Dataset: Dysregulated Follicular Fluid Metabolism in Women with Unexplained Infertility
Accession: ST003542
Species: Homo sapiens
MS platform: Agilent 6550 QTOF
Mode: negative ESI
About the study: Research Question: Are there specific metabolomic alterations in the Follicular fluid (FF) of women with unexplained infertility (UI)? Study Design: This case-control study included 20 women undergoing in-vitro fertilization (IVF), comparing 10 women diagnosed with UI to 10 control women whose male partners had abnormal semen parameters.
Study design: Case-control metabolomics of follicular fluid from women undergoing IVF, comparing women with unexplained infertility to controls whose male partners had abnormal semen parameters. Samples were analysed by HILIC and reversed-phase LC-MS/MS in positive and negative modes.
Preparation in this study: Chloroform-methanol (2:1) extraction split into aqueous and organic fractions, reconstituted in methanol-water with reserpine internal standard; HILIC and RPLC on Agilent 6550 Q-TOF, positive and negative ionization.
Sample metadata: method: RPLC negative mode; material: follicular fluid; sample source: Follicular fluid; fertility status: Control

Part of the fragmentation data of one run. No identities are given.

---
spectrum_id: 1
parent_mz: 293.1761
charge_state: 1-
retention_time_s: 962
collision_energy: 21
productMz: [293.1772, 266.9851, 136.0852, 216.9869, 254.9801, 226.9912, 228.9871, 256.9824, 115.0297, 248.9951, 164.9973, 152.9754, 206.9857, 269.0002, 230.9843, 276.9825, 178.9932, 234.9820]
h: [100.0, 22.6, 19.6, 18.6, 16.0, 13.5, 13.1, 12.3, 10.2, 9.8, 9.5, 9.2, 8.9, 7.9, 7.8, 7.8, 7.6, 7.3]

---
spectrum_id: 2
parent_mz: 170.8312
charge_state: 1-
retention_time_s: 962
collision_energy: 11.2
productMz: [170.8309, 104.9941, 131.0794, 132.9889, 120.9910, 154.8678, 142.9931, 130.9938, 103.9501, 127.1133, 154.8417, 116.9944, 108.9863, 152.9928, 133.9875, 141.8694, 137.8708, 102.9930]
h: [100.0, 66.4, 30.7, 27.2, 25.7, 24.6, 21.6, 18.1, 16.2, 15.8, 13.9, 10.7, 10.1, 9.6, 7.8, 5.3, 5.2, 4.6]

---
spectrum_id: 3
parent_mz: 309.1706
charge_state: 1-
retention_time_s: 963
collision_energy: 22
productMz: [183.0104, 309.1714, 149.0940, 184.0174, 204.9878, 290.9846, 240.9859, 144.8636, 262.9814, 270.9944, 178.9877, 252.9850, 272.9948, 216.9880, 244.9818, 241.0052, 202.9845, 292.9814]
h: [100.0, 53.6, 26.6, 24.8, 22.1, 17.8, 14.6, 13.1, 12.7, 10.4, 9.6, 9.2, 8.7, 8.6, 8.5, 8.3, 8.2, 8.1]

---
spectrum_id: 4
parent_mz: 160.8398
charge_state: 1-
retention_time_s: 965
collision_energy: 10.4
productMz: [160.8381, 161.0115]
h: [100.0, 14.0]

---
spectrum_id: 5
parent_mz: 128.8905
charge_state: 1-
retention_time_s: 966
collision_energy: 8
productMz: [128.8898, 111.0019]
h: [100.0, 4.8]

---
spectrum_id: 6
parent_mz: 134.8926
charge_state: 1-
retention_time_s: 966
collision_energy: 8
productMz: [134.8923, 100.9246, 101.9216, 101.9293, 116.9953, 119.8995]
h: [100.0, 26.6, 15.7, 9.1, 4.5, 2.5]

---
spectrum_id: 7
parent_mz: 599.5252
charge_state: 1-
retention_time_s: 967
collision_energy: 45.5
productMz: [302.9798, 146.8660, 326.9792, 128.8944, 328.9821, 290.9673, 376.9581, 125.0954, 306.9637, 305.0065, 204.9685, 204.9897, 242.9886, 358.9777, 148.8615, 346.9887, 582.9662, 416.9585]
h: [100.0, 92.6, 84.0, 77.6, 67.3, 60.0, 59.3, 56.8, 56.1, 55.4, 52.6, 51.6, 51.6, 51.0, 47.8, 46.8, 46.2, 45.8]

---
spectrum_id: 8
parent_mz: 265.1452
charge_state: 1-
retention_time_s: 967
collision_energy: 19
productMz: [265.1446, 216.9864, 148.8611, 147.0070, 146.8640, 140.9931, 178.9924, 116.9955, 121.0263, 246.9802, 150.8639, 160.9854, 226.9876, 218.9716, 131.0261, 246.9967, 107.0472, 248.9602]
h: [100.0, 33.5, 18.4, 18.1, 17.1, 16.2, 11.4, 10.3, 10.0, 8.9, 8.5, 8.5, 8.0, 7.5, 7.1, 6.9, 6.7, 6.4]

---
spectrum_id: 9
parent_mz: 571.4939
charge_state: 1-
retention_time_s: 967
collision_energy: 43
productMz: [146.8660, 144.8663, 312.9907, 108.9914, 279.0050, 329.9887, 180.9782, 352.9741, 388.9647, 244.9928, 376.9671, 365.9878, 183.0840, 124.9791, 293.9965, 290.9969, 303.9674, 366.9845]
h: [100.0, 52.1, 51.4, 51.1, 49.4, 47.6, 46.3, 46.2, 41.5, 39.6, 39.2, 38.8, 38.1, 37.9, 37.5, 36.8, 36.0, 34.5]

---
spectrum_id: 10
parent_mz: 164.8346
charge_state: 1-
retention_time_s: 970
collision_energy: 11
productMz: [164.8327, 120.9274, 114.9919, 108.0181, 119.0257, 131.8529, 116.9945, 144.9864]
h: [100.0, 28.3, 26.2, 25.0, 18.9, 18.7, 15.4, 8.1]

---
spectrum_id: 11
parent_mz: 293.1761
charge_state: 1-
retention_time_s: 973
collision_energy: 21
productMz: [293.1764, 228.9887, 254.9853, 112.9850, 242.9850, 178.9925, 234.9973, 130.9942, 244.9877, 276.9846, 110.9962, 274.9895, 256.9791, 155.0065, 234.9383, 171.0020, 272.9723, 128.9931]
h: [100.0, 17.9, 17.6, 17.5, 15.9, 15.1, 13.0, 12.6, 10.8, 9.7, 9.5, 8.8, 8.8, 8.8, 8.5, 8.4, 8.2, 8.1]

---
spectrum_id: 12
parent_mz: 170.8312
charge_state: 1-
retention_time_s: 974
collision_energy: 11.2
productMz: [104.9942, 170.8274, 102.9997, 142.9921, 152.9929, 131.0085, 131.0772, 135.8927, 132.0719, 120.9939, 133.8788, 113.0033, 126.8779, 105.0777, 108.8524, 103.1096]
h: [100.0, 75.6, 72.6, 42.7, 34.0, 33.1, 25.7, 23.8, 18.0, 12.6, 11.0, 9.7, 7.8, 3.9, 3.6, 2.4]

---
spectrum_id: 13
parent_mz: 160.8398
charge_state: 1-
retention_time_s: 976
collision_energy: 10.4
productMz: [160.8402, 141.0086, 119.0062, 145.8890]
h: [100.0, 10.6, 5.1, 4.0]

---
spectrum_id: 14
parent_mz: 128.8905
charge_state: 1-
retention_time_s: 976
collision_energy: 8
productMz: [128.8897, 119.3627]
h: [100.0, 5.8]

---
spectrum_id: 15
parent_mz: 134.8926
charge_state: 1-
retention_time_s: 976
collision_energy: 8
productMz: [134.8936, 116.9944, 100.9250, 101.9115, 131.8720, 101.0866]
h: [100.0, 27.5, 17.0, 10.8, 5.2, 3.9]

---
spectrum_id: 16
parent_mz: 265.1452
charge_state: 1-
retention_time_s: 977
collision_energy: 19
productMz: [265.1450, 216.9837, 146.8638, 147.0068, 116.9921, 178.9899, 148.8601, 246.9931, 128.8504, 244.9903, 157.0027, 166.9776, 216.9403, 228.9675, 178.9580, 159.0162, 121.0278, 198.9959]
h: [100.0, 23.2, 16.5, 15.7, 14.8, 13.9, 10.5, 9.9, 8.9, 8.4, 8.0, 7.8, 6.9, 6.7, 6.5, 6.4, 6.0, 6.0]

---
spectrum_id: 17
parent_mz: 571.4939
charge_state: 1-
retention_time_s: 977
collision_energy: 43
productMz: [144.8678, 146.8667, 148.8642, 318.9789, 376.0128, 418.9694, 266.7862, 414.9814, 111.0806, 240.9795, 310.9897, 492.9697, 355.9773, 462.9879, 270.9990, 216.9851, 128.9822, 336.9834]
h: [100.0, 67.6, 59.1, 45.6, 44.9, 44.4, 38.6, 36.5, 34.4, 33.9, 31.3, 29.7, 29.6, 28.2, 27.9, 27.8, 27.7, 27.6]

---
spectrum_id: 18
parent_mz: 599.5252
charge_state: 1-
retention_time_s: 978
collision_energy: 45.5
productMz: [376.9822, 340.9759, 146.8664, 234.9762, 432.9911, 414.9805, 125.0987, 482.9642, 328.9777, 258.7643, 471.9770, 299.1272, 184.9822, 442.9895, 272.9980, 298.0310, 382.9791, 542.9671]
h: [100.0, 56.8, 54.4, 45.8, 43.6, 43.6, 41.6, 40.6, 40.2, 38.6, 36.3, 35.9, 35.0, 34.4, 33.0, 32.7, 32.0, 31.5]

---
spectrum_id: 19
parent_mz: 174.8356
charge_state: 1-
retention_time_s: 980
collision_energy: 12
productMz: [174.8343, 137.8685, 138.9188, 162.0240, 154.9848, 141.8664, 134.9890, 156.9858, 116.0322, 141.8374, 132.9186, 124.9838, 108.9897, 130.9935, 109.0297]
h: [100.0, 64.5, 64.2, 64.1, 62.5, 52.1, 48.9, 39.3, 31.3, 28.3, 22.1, 16.9, 15.6, 11.7, 5.9]

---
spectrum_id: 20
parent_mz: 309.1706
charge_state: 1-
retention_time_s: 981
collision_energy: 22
productMz: [183.0094, 184.0179, 204.9878, 309.1705, 290.9832, 149.0948, 144.8692, 292.9833, 198.0262, 202.9926, 288.9898, 180.9832, 225.0579, 240.9873, 272.9949, 142.9934, 154.9890, 252.9937]
h: [100.0, 26.0, 22.9, 22.4, 19.7, 13.1, 13.0, 9.0, 8.8, 7.9, 7.5, 7.3, 7.3, 6.8, 6.7, 6.3, 6.0, 5.4]

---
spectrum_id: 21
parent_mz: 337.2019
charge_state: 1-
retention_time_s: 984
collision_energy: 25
productMz: [183.0109, 216.9871, 278.9854, 337.2028, 184.0174, 316.9840, 290.9860, 194.9855, 116.9949, 254.9866, 266.9799, 108.9891, 232.9782, 298.9865, 144.8689, 268.9814, 182.9807, 317.9804]
h: [100.0, 48.8, 47.0, 35.6, 30.1, 22.5, 20.0, 17.8, 17.2, 16.0, 15.2, 14.8, 14.6, 14.5, 13.6, 13.4, 13.1, 13.0]

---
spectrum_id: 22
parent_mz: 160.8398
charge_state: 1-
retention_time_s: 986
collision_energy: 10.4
productMz: [160.8396, 118.0189, 118.0287, 143.0042]
h: [100.0, 26.4, 22.1, 1.3]

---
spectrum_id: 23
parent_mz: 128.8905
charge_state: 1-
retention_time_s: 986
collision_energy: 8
productMz: [128.8893, 104.9956]
h: [100.0, 16.8]

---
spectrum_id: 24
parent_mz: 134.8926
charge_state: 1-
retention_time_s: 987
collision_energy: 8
productMz: [134.8935, 100.9268, 108.0321, 101.9202]
h: [100.0, 15.4, 11.3, 7.2]

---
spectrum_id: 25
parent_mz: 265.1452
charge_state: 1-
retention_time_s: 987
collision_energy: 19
productMz: [265.1449, 216.9859, 148.8626, 116.9965, 224.9962, 244.9796, 226.9854, 140.9828, 178.9909, 107.0382, 146.8538, 179.0352, 179.0631, 198.9847, 182.9842, 245.9849, 148.0121, 180.9789]
h: [100.0, 22.0, 15.6, 11.7, 10.8, 9.4, 7.8, 7.3, 7.2, 7.1, 7.1, 7.1, 6.9, 6.6, 6.0, 5.2, 5.2, 5.0]

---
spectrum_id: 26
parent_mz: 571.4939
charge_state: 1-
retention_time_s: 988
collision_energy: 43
productMz: [328.9778, 220.9774, 146.8668, 320.9918, 428.9785, 340.9823, 159.0952, 148.8608, 359.0264, 302.9849, 292.9836, 378.9793, 290.9855, 464.9743, 198.9743, 108.9715, 364.9808, 514.9738]
h: [100.0, 87.8, 83.7, 78.7, 69.6, 69.2, 63.1, 62.6, 61.9, 61.2, 58.0, 57.7, 56.5, 54.7, 52.5, 47.9, 47.9, 47.3]

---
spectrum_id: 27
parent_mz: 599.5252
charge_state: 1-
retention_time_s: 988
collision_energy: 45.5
productMz: [228.9866, 146.8659, 376.9693, 125.0967, 292.9901, 396.9870, 352.9763, 333.9776, 174.9917, 390.9807, 244.9926, 302.9856, 342.9819, 328.9806, 337.0020, 394.9932, 436.9709, 170.9849]
h: [100.0, 96.0, 90.8, 82.9, 81.4, 79.2, 78.5, 76.5, 74.5, 73.4, 70.9, 70.1, 69.6, 68.9, 68.6, 66.7, 66.4, 64.1]

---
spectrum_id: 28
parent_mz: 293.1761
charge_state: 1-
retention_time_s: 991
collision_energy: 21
productMz: [293.1766, 190.9923, 116.9943, 183.0098, 182.9971, 232.9815, 228.9856, 252.9894, 256.9821, 234.9812, 204.9880, 178.9823, 243.0225, 234.9975, 272.9768, 147.8930, 130.9940, 276.9861]
h: [100.0, 10.1, 10.0, 9.4, 8.6, 8.5, 8.2, 8.0, 7.9, 7.1, 6.9, 6.7, 5.6, 5.6, 5.5, 5.1, 5.1, 5.0]

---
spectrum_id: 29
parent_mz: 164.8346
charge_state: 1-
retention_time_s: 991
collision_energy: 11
productMz: [164.8339, 126.9961, 124.0130, 125.0215, 116.9912]
h: [100.0, 18.4, 13.7, 12.8, 10.3]

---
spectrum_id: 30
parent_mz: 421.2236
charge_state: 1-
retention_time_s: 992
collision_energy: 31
productMz: [278.9841, 352.9757, 402.9758, 364.9783, 364.9437, 311.1656, 298.9911, 266.9834, 116.9935, 256.9803, 278.9544, 296.9756, 316.9810, 400.9833, 282.9986, 322.9808, 325.1736, 384.9930]
h: [100.0, 34.3, 32.3, 30.3, 29.8, 28.2, 27.3, 26.8, 25.2, 25.1, 25.0, 25.0, 25.0, 24.0, 24.0, 23.2, 21.3, 20.7]

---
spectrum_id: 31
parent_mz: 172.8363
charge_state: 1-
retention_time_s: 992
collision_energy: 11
productMz: [172.8341, 144.9839, 107.0069, 126.9986, 132.9898, 152.9964, 154.9890, 134.9931, 130.9462, 139.8708]
h: [100.0, 46.4, 46.0, 35.6, 34.9, 33.7, 26.2, 16.3, 14.9, 9.7]

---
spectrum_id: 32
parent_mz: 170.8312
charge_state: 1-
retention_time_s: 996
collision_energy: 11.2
productMz: [142.9894, 107.0477, 104.9949, 170.8285, 129.0126, 145.0104, 142.9640, 137.8725, 122.9954, 103.0106, 120.9901, 127.0303, 152.9928, 116.9266, 108.0180, 116.9906]
h: [100.0, 57.8, 57.2, 48.5, 43.0, 33.7, 33.1, 30.3, 27.0, 26.5, 26.0, 21.3, 19.2, 17.4, 16.5, 15.8]

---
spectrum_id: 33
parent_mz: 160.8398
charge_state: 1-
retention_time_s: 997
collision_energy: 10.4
productMz: [160.8412, 116.9278, 119.0332]
h: [100.0, 14.9, 2.5]

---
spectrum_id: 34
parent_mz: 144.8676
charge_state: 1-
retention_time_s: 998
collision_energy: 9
productMz: [144.8681]
h: [100.0]

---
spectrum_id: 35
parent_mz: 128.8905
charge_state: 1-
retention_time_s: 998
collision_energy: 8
productMz: [128.8896, 128.8666]
h: [100.0, 39.4]

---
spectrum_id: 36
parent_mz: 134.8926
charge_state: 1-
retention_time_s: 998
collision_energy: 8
productMz: [134.8915, 100.9198, 118.8974]
h: [100.0, 20.2, 5.0]

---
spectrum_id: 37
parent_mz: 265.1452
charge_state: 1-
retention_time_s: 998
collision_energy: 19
productMz: [265.1450, 185.8706, 216.9833, 248.9895, 146.8662, 230.8780, 244.9829, 228.8828, 229.8785, 221.0077, 141.0100, 207.0598, 178.9898, 246.9966, 246.9578, 143.9942, 149.0884, 138.9992]
h: [100.0, 53.7, 30.0, 25.0, 23.3, 22.1, 13.1, 13.0, 11.1, 10.3, 10.1, 9.6, 9.5, 8.7, 8.6, 8.1, 8.1, 7.9]

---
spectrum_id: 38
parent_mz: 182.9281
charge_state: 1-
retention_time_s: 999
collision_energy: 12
productMz: [141.8648, 116.9952, 135.0017, 164.9958, 145.8575, 182.9293, 149.8918, 137.0024, 166.9830, 114.9919, 154.9592, 139.8531, 112.9902, 136.9215, 163.0190, 121.8959, 103.9693, 142.8586]
h: [100.0, 99.6, 33.5, 32.5, 30.9, 29.4, 29.3, 27.7, 27.7, 26.9, 23.7, 17.2, 16.7, 13.9, 12.7, 9.5, 7.7, 7.4]

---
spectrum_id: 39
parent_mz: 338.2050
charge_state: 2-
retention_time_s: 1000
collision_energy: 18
productMz: [340.2008, 183.0098, 318.9826, 340.9862, 278.9858, 236.9909, 290.9874, 298.9897, 320.9845, 216.9791, 341.1911, 338.2029, 341.2129, 146.8622, 300.9890, 184.0143, 291.0113, 207.8336]
h: [100.0, 85.7, 65.2, 55.7, 46.6, 42.3, 38.9, 32.9, 26.2, 24.8, 23.8, 21.7, 20.9, 19.9, 19.9, 18.9, 17.9, 17.0]

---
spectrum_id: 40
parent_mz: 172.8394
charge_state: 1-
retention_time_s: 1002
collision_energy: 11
productMz: [172.8372, 152.9924, 110.9984, 116.9266, 155.1234, 153.0229]
h: [100.0, 16.9, 16.1, 10.4, 7.7, 3.6]

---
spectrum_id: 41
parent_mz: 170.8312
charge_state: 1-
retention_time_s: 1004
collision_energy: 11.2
productMz: [170.8332, 152.9925, 104.9956, 104.9825, 154.8674, 137.8711, 142.9765, 125.8719, 102.9965, 126.8700, 107.8477]
h: [100.0, 69.9, 50.9, 39.7, 38.2, 28.9, 16.0, 15.4, 9.8, 6.0, 3.6]

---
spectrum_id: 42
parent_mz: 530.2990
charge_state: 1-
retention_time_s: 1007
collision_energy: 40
productMz: [255.2297, 256.2334, 224.0685, 168.0410, 257.2407, 302.9791, 253.2134, 318.9767, 312.9910, 152.9929, 357.0033]
h: [100.0, 18.1, 7.5, 4.1, 4.0, 3.7, 2.6, 2.4, 2.3, 2.3, 2.2]

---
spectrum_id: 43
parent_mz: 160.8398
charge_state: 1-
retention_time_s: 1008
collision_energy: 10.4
productMz: [160.8393, 161.2765, 160.8094]
h: [100.0, 10.8, 10.7]

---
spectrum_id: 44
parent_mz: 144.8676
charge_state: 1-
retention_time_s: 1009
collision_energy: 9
productMz: [144.8671, 101.0000, 142.0246]
h: [100.0, 9.9, 4.7]

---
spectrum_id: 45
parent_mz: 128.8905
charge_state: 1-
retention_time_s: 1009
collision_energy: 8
productMz: [128.8905, 111.5326, 100.9221]
h: [100.0, 7.7, 5.4]

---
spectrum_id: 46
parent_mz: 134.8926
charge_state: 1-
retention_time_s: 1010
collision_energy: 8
productMz: [134.8927, 100.9226, 102.9294, 119.8971, 116.9906]
h: [100.0, 16.9, 6.1, 5.2, 2.5]

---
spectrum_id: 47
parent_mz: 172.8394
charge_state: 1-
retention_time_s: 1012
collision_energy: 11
productMz: [172.8412, 132.9899, 126.9995, 105.0359]
h: [100.0, 30.9, 17.6, 6.5]

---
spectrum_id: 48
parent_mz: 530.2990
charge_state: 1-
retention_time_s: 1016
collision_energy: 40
productMz: [255.2299, 256.2350, 224.0690, 168.0415, 152.9930, 302.9759]
h: [100.0, 16.3, 7.8, 6.9, 3.8, 2.2]

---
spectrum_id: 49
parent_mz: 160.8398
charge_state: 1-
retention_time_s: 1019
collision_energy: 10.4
productMz: [160.8393, 118.0291, 117.0433, 127.8367]
h: [100.0, 24.6, 12.7, 3.5]

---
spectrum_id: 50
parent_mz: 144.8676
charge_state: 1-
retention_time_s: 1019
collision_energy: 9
productMz: [101.0201]
h: [100.0]

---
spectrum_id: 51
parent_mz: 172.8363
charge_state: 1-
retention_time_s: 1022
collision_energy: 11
productMz: [172.8343, 138.9421, 154.9934, 117.9145, 131.0813, 145.0239, 136.9260, 132.9582, 161.0248, 130.1064]
h: [100.0, 40.8, 21.4, 17.4, 14.6, 8.8, 6.7, 6.6, 3.9, 2.8]

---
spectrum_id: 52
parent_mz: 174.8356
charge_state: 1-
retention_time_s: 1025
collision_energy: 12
productMz: [174.8351, 132.8856, 161.9851, 156.9895, 138.9119, 128.9967, 141.8545, 116.9269, 161.8747, 154.9888, 111.0061]
h: [100.0, 65.8, 36.6, 28.5, 28.3, 27.8, 27.5, 23.0, 20.5, 19.0, 10.3]

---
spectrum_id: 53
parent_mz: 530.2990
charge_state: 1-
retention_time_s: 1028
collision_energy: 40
productMz: [255.2305, 256.2326, 224.0598, 256.2021, 152.9873, 168.0372, 242.0744, 257.2348]
h: [100.0, 19.5, 8.3, 3.5, 3.3, 3.3, 3.1, 2.6]

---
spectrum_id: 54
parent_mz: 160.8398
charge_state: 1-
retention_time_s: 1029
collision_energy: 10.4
productMz: [160.8391]
h: [100.0]

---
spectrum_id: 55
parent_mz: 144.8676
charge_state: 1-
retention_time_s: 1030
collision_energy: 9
productMz: [144.8688]
h: [100.0]

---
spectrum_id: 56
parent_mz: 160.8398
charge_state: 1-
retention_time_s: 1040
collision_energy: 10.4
productMz: [160.8422, 116.9153]
h: [100.0, 6.9]

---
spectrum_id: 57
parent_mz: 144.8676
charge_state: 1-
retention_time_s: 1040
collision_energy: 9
productMz: [144.8687, 100.9536, 126.9995]
h: [100.0, 25.9, 6.3]

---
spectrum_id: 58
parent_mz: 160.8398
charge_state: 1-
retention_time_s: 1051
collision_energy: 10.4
productMz: [160.8405, 145.8427, 118.9206, 116.8871]
h: [100.0, 15.3, 13.4, 1.4]

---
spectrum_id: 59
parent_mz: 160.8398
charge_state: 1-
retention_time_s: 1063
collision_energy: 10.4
productMz: [160.8389, 140.9344, 116.9242, 127.8733]
h: [100.0, 10.0, 9.0, 6.0]

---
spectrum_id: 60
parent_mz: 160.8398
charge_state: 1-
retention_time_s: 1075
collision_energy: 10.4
productMz: [160.8386, 118.0212, 114.9732]
h: [100.0, 42.8, 21.8]

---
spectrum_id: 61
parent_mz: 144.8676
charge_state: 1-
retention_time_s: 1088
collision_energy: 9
productMz: [144.8683, 102.0233]
h: [100.0, 63.1]

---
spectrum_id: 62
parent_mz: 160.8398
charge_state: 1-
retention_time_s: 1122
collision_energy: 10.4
productMz: [160.8386, 118.9231, 116.9281]
h: [100.0, 4.7, 3.8]

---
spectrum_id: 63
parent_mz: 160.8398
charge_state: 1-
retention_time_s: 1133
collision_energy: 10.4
productMz: [160.8383, 119.0092, 118.0091, 120.9203]
h: [100.0, 18.2, 9.6, 5.5]

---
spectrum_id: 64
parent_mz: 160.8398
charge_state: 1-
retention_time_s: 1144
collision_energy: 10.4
productMz: [160.8392]
h: [100.0]

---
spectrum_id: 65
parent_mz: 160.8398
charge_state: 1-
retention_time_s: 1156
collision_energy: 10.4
productMz: [160.8407, 118.0275]
h: [100.0, 53.3]

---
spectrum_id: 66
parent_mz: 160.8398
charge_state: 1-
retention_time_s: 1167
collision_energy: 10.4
productMz: [118.0173, 114.9937, 115.3076]
h: [100.0, 77.5, 25.7]

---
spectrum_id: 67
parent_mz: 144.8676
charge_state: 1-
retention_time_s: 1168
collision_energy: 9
productMz: [144.8688, 100.9534]
h: [100.0, 39.1]

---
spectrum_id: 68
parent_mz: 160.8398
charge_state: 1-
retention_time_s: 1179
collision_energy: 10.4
productMz: [160.8389, 143.8855, 118.0107, 116.9257, 130.9937]
h: [100.0, 29.0, 25.5, 10.6, 7.7]

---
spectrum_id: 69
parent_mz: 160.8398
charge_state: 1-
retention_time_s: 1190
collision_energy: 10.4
productMz: [160.8393, 118.0286]
h: [100.0, 17.4]

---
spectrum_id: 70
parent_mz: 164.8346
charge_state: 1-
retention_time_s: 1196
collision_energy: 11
productMz: [164.8356, 122.0011, 138.9992]
h: [100.0, 16.2, 5.3]

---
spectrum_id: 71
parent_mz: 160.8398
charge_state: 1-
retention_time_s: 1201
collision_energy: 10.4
productMz: [160.8393, 116.9230, 118.0180, 105.0170]
h: [100.0, 12.0, 9.1, 3.6]

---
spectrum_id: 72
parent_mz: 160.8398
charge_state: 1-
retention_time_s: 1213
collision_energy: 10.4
productMz: [160.8389, 116.9813, 118.0217, 117.9984]
h: [100.0, 24.9, 22.5, 14.6]

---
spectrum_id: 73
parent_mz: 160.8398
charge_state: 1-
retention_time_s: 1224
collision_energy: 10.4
productMz: [160.8225, 160.8380]
h: [100.0, 87.0]

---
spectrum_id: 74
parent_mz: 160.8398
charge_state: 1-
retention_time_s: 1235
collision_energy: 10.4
productMz: [160.8409, 118.8965, 118.9193]
h: [100.0, 9.2, 7.0]
